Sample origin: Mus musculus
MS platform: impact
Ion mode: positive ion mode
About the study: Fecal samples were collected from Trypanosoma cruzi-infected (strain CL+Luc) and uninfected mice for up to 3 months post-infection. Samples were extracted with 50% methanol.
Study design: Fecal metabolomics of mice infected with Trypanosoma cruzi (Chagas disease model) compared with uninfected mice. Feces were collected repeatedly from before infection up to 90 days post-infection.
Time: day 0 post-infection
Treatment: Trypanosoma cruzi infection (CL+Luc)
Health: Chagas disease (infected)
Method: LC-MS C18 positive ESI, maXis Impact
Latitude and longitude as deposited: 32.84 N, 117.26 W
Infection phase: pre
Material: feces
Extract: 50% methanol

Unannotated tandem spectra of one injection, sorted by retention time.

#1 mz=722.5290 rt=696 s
[
1. mz 117.0979 intens 71
2. mz 175.1386 intens 55
3. mz 380.2502 intens 62
4. mz 409.2724 intens 77
5. mz 438.2924 intens 99
6. mz 447.2948 intens 92
7. mz 467.3116 intens 100
8. mz 496.3346 intens 89
9. mz 505.3369 intens 75
10. mz 525.3531 intens 53
11. mz 563.3785 intens 68
12. mz 621.4207 intens 76
13. mz 679.4636 intens 87
14. mz 720.8316 intens 58
]

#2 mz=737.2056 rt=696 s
[
1. mz 117.0974 intens 88
2. mz 402.2600 intens 76
3. mz 431.2822 intens 92
4. mz 433.2794 intens 81
5. mz 438.2904 intens 100
6. mz 460.3046 intens 91
7. mz 467.3125 intens 92
8. mz 489.3235 intens 95
9. mz 496.3329 intens 95
10. mz 518.3447 intens 87
11. mz 563.3764 intens 87
12. mz 679.4618 intens 79
13. mz 723.4890 intens 88
14. mz 735.4522 intens 82
]

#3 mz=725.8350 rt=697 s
[
1. mz 380.2500 intens 5
2. mz 389.2536 intens 5
3. mz 409.2706 intens 8
4. mz 438.2912 intens 9
5. mz 447.2963 intens 7
6. mz 467.3110 intens 8
7. mz 496.3343 intens 8
8. mz 505.3374 intens 6
9. mz 525.3539 intens 6
10. mz 554.3734 intens 5
11. mz 563.3787 intens 5
12. mz 621.4211 intens 6
13. mz 679.4620 intens 6
14. mz 725.8351 intens 100
]

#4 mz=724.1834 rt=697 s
[
1. mz 380.2502 intens 48
2. mz 389.2536 intens 58
3. mz 409.2707 intens 72
4. mz 438.2922 intens 100
5. mz 438.7934 intens 46
6. mz 447.2948 intens 96
7. mz 467.3123 intens 85
8. mz 496.3340 intens 73
9. mz 505.3387 intens 69
10. mz 525.3531 intens 55
11. mz 554.3774 intens 48
12. mz 563.3801 intens 61
13. mz 621.4214 intens 68
14. mz 679.4615 intens 71
]

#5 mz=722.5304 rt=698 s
[
1. mz 117.0971 intens 64
2. mz 380.2486 intens 59
3. mz 389.2535 intens 68
4. mz 409.2711 intens 84
5. mz 438.2915 intens 90
6. mz 447.2957 intens 81
7. mz 467.3132 intens 86
8. mz 496.3335 intens 100
9. mz 505.3354 intens 66
10. mz 525.3545 intens 66
11. mz 554.3745 intens 51
12. mz 563.3778 intens 57
13. mz 621.4206 intens 59
14. mz 679.4605 intens 74
]

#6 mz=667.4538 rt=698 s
[
1. mz 117.0976 intens 11
2. mz 158.9716 intens 7
3. mz 226.9568 intens 15
4. mz 389.2480 intens 9
5. mz 409.2679 intens 11
6. mz 438.2962 intens 8
7. mz 446.2883 intens 8
8. mz 447.2956 intens 11
9. mz 467.3094 intens 9
10. mz 496.3312 intens 12
11. mz 525.3512 intens 12
12. mz 554.3694 intens 8
13. mz 554.8721 intens 8
14. mz 667.4524 intens 100
]

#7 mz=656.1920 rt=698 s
[
1. mz 175.1393 intens 6
2. mz 226.9586 intens 6
3. mz 366.2430 intens 5
4. mz 424.2755 intens 7
5. mz 432.2766 intens 4
6. mz 446.2902 intens 5
7. mz 447.2857 intens 5
8. mz 453.2958 intens 5
9. mz 467.3073 intens 5
10. mz 475.3110 intens 5
11. mz 482.3151 intens 5
12. mz 548.3603 intens 5
13. mz 654.4481 intens 5
14. mz 656.1923 intens 100
]

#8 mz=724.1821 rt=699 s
[
1. mz 117.0973 intens 59
2. mz 186.1284 intens 53
3. mz 389.2538 intens 72
4. mz 409.2697 intens 82
5. mz 438.2896 intens 79
6. mz 447.2946 intens 100
7. mz 467.3112 intens 89
8. mz 467.8126 intens 59
9. mz 496.3327 intens 89
10. mz 505.3350 intens 90
11. mz 525.3543 intens 55
12. mz 563.3768 intens 68
13. mz 621.4175 intens 72
14. mz 679.4612 intens 94
]

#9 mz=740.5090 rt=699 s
[
1. mz 117.0970 intens 3
2. mz 373.2415 intens 3
3. mz 402.2603 intens 3
4. mz 409.2696 intens 5
5. mz 431.2815 intens 4
6. mz 438.2890 intens 5
7. mz 447.2920 intens 4
8. mz 467.3114 intens 4
9. mz 489.3204 intens 6
10. mz 496.3329 intens 4
11. mz 518.3486 intens 4
12. mz 679.4594 intens 4
13. mz 737.4996 intens 6
14. mz 740.5092 intens 100
]

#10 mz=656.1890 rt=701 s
[
1. mz 133.0907 intens 4
2. mz 226.9534 intens 3
3. mz 409.2729 intens 5
4. mz 419.2572 intens 3
5. mz 431.2813 intens 4
6. mz 447.2906 intens 6
7. mz 467.3116 intens 3
8. mz 489.3241 intens 3
9. mz 511.3449 intens 3
10. mz 525.3521 intens 3
11. mz 547.3636 intens 3
12. mz 563.3669 intens 4
13. mz 569.3787 intens 3
14. mz 656.1910 intens 100
]

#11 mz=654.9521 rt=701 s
[
1. mz 115.0814 intens 62
2. mz 158.9711 intens 67
3. mz 216.9270 intens 81
4. mz 226.9577 intens 71
5. mz 388.2478 intens 69
6. mz 447.2846 intens 63
7. mz 453.2926 intens 62
8. mz 468.3063 intens 72
9. mz 496.8299 intens 62
10. mz 505.3398 intens 66
11. mz 511.8385 intens 67
12. mz 548.3577 intens 62
13. mz 569.3795 intens 77
14. mz 651.4434 intens 100
]

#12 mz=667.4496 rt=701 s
[
1. mz 226.9563 intens 16
2. mz 380.2508 intens 6
3. mz 389.2548 intens 6
4. mz 409.2690 intens 12
5. mz 438.2906 intens 10
6. mz 467.3074 intens 12
7. mz 467.8127 intens 6
8. mz 496.3291 intens 11
9. mz 505.3373 intens 6
10. mz 525.3534 intens 9
11. mz 554.3690 intens 8
12. mz 563.3699 intens 7
13. mz 612.4163 intens 8
14. mz 667.4482 intens 100
]

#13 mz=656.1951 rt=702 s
[
1. mz 117.0968 intens 5
2. mz 133.0908 intens 3
3. mz 409.2719 intens 5
4. mz 446.2868 intens 3
5. mz 447.2891 intens 3
6. mz 505.3335 intens 4
7. mz 511.3379 intens 4
8. mz 518.3497 intens 4
9. mz 525.3557 intens 3
10. mz 525.8540 intens 5
11. mz 526.3456 intens 4
12. mz 652.6934 intens 3
13. mz 654.4222 intens 4
14. mz 656.1921 intens 100
]

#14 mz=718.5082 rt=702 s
[
1. mz 117.0979 intens 89
2. mz 175.1378 intens 59
3. mz 389.2549 intens 80
4. mz 409.2704 intens 89
5. mz 438.2932 intens 100
6. mz 447.2957 intens 94
7. mz 467.3128 intens 93
8. mz 496.3345 intens 80
9. mz 505.3373 intens 87
10. mz 525.3581 intens 58
11. mz 563.3813 intens 81
12. mz 621.4213 intens 71
13. mz 679.4618 intens 87
14. mz 714.9797 intens 60
]

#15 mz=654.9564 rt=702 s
[
1. mz 117.0994 intens 65
2. mz 133.0921 intens 64
3. mz 175.1407 intens 100
4. mz 389.2589 intens 72
5. mz 417.2669 intens 83
6. mz 431.2859 intens 59
7. mz 438.2906 intens 78
8. mz 467.3152 intens 63
9. mz 468.3119 intens 82
10. mz 496.3299 intens 62
11. mz 505.3172 intens 69
12. mz 525.3535 intens 61
13. mz 583.3947 intens 62
14. mz 652.9421 intens 83
]

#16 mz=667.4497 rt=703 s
[
1. mz 158.9696 intens 13
2. mz 226.9555 intens 13
3. mz 389.2523 intens 8
4. mz 409.2681 intens 8
5. mz 447.2976 intens 9
6. mz 467.3121 intens 13
7. mz 487.3318 intens 8
8. mz 496.3380 intens 12
9. mz 496.8394 intens 10
10. mz 525.3555 intens 11
11. mz 554.3783 intens 10
12. mz 563.3810 intens 9
13. mz 583.3970 intens 10
14. mz 667.4490 intens 100
]

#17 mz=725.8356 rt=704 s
[
1. mz 117.0972 intens 4
2. mz 389.2538 intens 4
3. mz 409.2709 intens 7
4. mz 438.2907 intens 7
5. mz 447.2949 intens 6
6. mz 467.3112 intens 8
7. mz 496.3331 intens 7
8. mz 505.3372 intens 5
9. mz 525.3521 intens 5
10. mz 554.3749 intens 4
11. mz 563.3773 intens 5
12. mz 621.4215 intens 4
13. mz 679.4614 intens 6
14. mz 725.8349 intens 100
]

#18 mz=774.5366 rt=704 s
[
1. mz 175.1380 intens 5
2. mz 409.2720 intens 4
3. mz 424.2755 intens 5
4. mz 467.3106 intens 4
5. mz 482.3181 intens 5
6. mz 482.8181 intens 5
7. mz 511.3380 intens 4
8. mz 525.3542 intens 4
9. mz 540.3589 intens 6
10. mz 725.4999 intens 9
11. mz 725.8332 intens 11
12. mz 726.1672 intens 9
13. mz 767.5192 intens 4
14. mz 774.5337 intens 100
]

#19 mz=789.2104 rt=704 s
[
1. mz 117.0973 intens 4
2. mz 175.1360 intens 3
3. mz 389.2509 intens 3
4. mz 417.2671 intens 5
5. mz 438.2919 intens 4
6. mz 475.3108 intens 4
7. mz 475.8086 intens 3
8. mz 504.3343 intens 5
9. mz 533.3518 intens 3
10. mz 562.3713 intens 3
11. mz 563.3789 intens 3
12. mz 725.8317 intens 4
13. mz 786.0150 intens 3
14. mz 789.2085 intens 100
]

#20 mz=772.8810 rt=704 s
[
1. mz 99.0875 intens 36
2. mz 117.0975 intens 60
3. mz 175.1374 intens 46
4. mz 226.9560 intens 64
5. mz 409.2689 intens 36
6. mz 424.2765 intens 38
7. mz 438.2924 intens 35
8. mz 453.2999 intens 43
9. mz 482.3177 intens 44
10. mz 496.3323 intens 43
11. mz 511.3365 intens 49
12. mz 725.5031 intens 72
13. mz 725.8303 intens 100
14. mz 726.1687 intens 51
]

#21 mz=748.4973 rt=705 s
[
1. mz 226.9589 intens 4
2. mz 725.5011 intens 100
3. mz 725.8336 intens 98
4. mz 726.1703 intens 79
5. mz 726.5036 intens 30
6. mz 726.8358 intens 15
7. mz 727.1664 intens 6
8. mz 728.9932 intens 3
9. mz 744.5026 intens 5
10. mz 744.8413 intens 49
11. mz 745.1788 intens 40
12. mz 745.5114 intens 23
13. mz 745.8460 intens 14
14. mz 746.1843 intens 7
]

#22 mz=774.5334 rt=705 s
[
1. mz 117.0967 intens 6
2. mz 395.2563 intens 4
3. mz 424.2769 intens 6
4. mz 453.2977 intens 5
5. mz 467.3064 intens 5
6. mz 511.3378 intens 4
7. mz 511.8400 intens 4
8. mz 540.3563 intens 4
9. mz 679.4597 intens 4
10. mz 725.5051 intens 6
11. mz 725.8345 intens 9
12. mz 726.1691 intens 7
13. mz 737.5036 intens 5
14. mz 774.5341 intens 100
]

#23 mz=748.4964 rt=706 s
[
1. mz 703.7198 intens 3
2. mz 703.9709 intens 3
3. mz 725.5007 intens 83
4. mz 725.8357 intens 100
5. mz 726.1707 intens 68
6. mz 726.5058 intens 30
7. mz 726.8439 intens 11
8. mz 744.5102 intens 4
9. mz 744.8419 intens 42
10. mz 745.1787 intens 49
11. mz 745.5157 intens 29
12. mz 745.8502 intens 18
13. mz 746.1784 intens 5
14. mz 746.5106 intens 3
]

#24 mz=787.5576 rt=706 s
[
1. mz 117.0970 intens 65
2. mz 409.2707 intens 64
3. mz 417.2674 intens 48
4. mz 438.2932 intens 56
5. mz 446.2886 intens 64
6. mz 467.3086 intens 50
7. mz 475.3101 intens 59
8. mz 504.3298 intens 48
9. mz 562.3749 intens 51
10. mz 563.3806 intens 58
11. mz 621.4147 intens 55
12. mz 725.8354 intens 48
13. mz 785.5156 intens 100
14. mz 786.0223 intens 73
]

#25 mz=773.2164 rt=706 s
[
1. mz 157.1274 intens 48
2. mz 395.2546 intens 41
3. mz 424.2758 intens 58
4. mz 438.2921 intens 46
5. mz 447.2896 intens 45
6. mz 453.2963 intens 47
7. mz 467.3124 intens 52
8. mz 482.3201 intens 51
9. mz 496.3324 intens 42
10. mz 511.3377 intens 51
11. mz 679.4620 intens 48
12. mz 725.5005 intens 81
13. mz 725.8372 intens 100
14. mz 726.1699 intens 64
]

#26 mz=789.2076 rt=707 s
[
1. mz 99.0880 intens 4
2. mz 117.0977 intens 4
3. mz 388.2480 intens 4
4. mz 438.2897 intens 4
5. mz 467.3148 intens 5
6. mz 475.3094 intens 5
7. mz 504.3293 intens 4
8. mz 533.3526 intens 5
9. mz 725.5012 intens 4
10. mz 725.8325 intens 4
11. mz 737.5060 intens 4
12. mz 785.5269 intens 4
13. mz 786.0239 intens 4
14. mz 789.2093 intens 100
]

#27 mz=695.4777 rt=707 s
[
1. mz 226.9582 intens 11
2. mz 409.2756 intens 10
3. mz 496.3339 intens 10
4. mz 525.3540 intens 15
5. mz 554.3685 intens 10
6. mz 583.3976 intens 9
7. mz 681.4574 intens 9
8. mz 692.2252 intens 16
9. mz 692.4672 intens 85
10. mz 692.7157 intens 100
11. mz 692.9684 intens 95
12. mz 693.2217 intens 44
13. mz 693.4670 intens 33
14. mz 695.4802 intens 89
]

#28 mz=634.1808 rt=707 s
[
1. mz 90.9819 intens 4
2. mz 117.1016 intens 4
3. mz 158.9701 intens 26
4. mz 226.9563 intens 54
5. mz 362.9279 intens 5
6. mz 380.2465 intens 3
7. mz 417.2621 intens 3
8. mz 518.3420 intens 4
9. mz 519.3387 intens 4
10. mz 569.8771 intens 4
11. mz 631.1751 intens 6
12. mz 631.4059 intens 18
13. mz 632.4056 intens 9
14. mz 634.1794 intens 100
]

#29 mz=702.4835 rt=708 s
[
1. mz 117.0976 intens 24
2. mz 158.9703 intens 27
3. mz 175.1377 intens 23
4. mz 226.9581 intens 100
5. mz 409.2738 intens 25
6. mz 438.2829 intens 26
7. mz 525.3483 intens 35
8. mz 554.3730 intens 24
9. mz 555.3716 intens 21
10. mz 698.9579 intens 80
11. mz 699.4592 intens 51
12. mz 699.9639 intens 38
13. mz 700.4766 intens 32
14. mz 702.4796 intens 69
]

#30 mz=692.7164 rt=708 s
[
1. mz 99.0870 intens 14
2. mz 157.1288 intens 9
3. mz 380.2504 intens 9
4. mz 409.2711 intens 10
5. mz 435.2906 intens 12
6. mz 447.2976 intens 10
7. mz 467.3091 intens 15
8. mz 496.3340 intens 13
9. mz 525.3542 intens 10
10. mz 554.3783 intens 9
11. mz 670.4612 intens 12
12. mz 689.2141 intens 15
13. mz 689.4634 intens 19
14. mz 692.7173 intens 100
]
